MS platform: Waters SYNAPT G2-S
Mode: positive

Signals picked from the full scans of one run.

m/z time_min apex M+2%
116.927 13.91 2.1e2 -
307.860 13.96 1.6e3 -
275.888 13.96 1.3e3 -
411.755 13.96 1.1e3 -
219.930 13.96 6.9e2 -
276.886 13.96 6.7e2 -
187.405 13.96 5.8e2 -
322.888 13.96 4.7e2 -
171.420 13.96 4.4e2 -
110.961 13.96 4.0e2 -
177.968 13.96 3.7e2 -
160.961 13.96 3.3e2 -
375.854 13.96 3.2e2 -
453.783 13.96 3.0e2 -
179.990 13.96 2.9e2 -
174.127 13.96 2.3e2 -
440.824 13.96 2.1e2 -
291.869 13.96 2.0e2 -
329.849 13.96 2.0e2 -
264.936 13.96 1.8e2 -
251.908 14.04 5.8e2 -
210.931 14.04 3.7e2 -
197.899 14.04 3.1e2 -
177.958 14.04 3.0e2 -
157.898 14.04 2.5e2 -
334.819 14.04 2.3e2 -
223.960 14.04 2.1e2 -
258.900 14.04 2.0e2 -
114.962 14.10 5.5e2 -
216.872 14.10 2.7e2 -
300.821 14.10 1.9e2 -
186.956 14.10 1.7e2 -
365.832 14.10 1.6e2 -
194.928 14.18 7.3e2 -
210.939 14.18 6.0e2 -
339.832 14.18 4.2e2 -
238.934 14.18 3.8e2 -
296.907 14.18 3.7e2 -
226.911 14.18 2.5e2 -
342.185 14.18 2.0e2 -
307.940 14.18 1.2e2 -
385.844 14.23 3.0e2 -
281.859 14.23 2.7e2 -
261.919 14.23 2.5e2 -
269.876 14.23 2.1e2 -
248.959 14.23 2.0e2 -
273.892 14.29 4.3e2 -
184.944 14.29 2.0e2 -
193.943 14.29 1.6e2 -
288.923 14.42 5.4e2 -
258.887 14.42 2.3e2 -
301.889 14.42 2.0e2 -
207.985 14.42 2.0e2 -
267.873 14.42 1.7e2 -
359.837 14.42 1.2e2 -
216.941 14.50 2.0e2 -
339.897 14.50 1.4e2 -
197.928 14.50 1.3e2 -
363.863 14.56 1.7e2 -
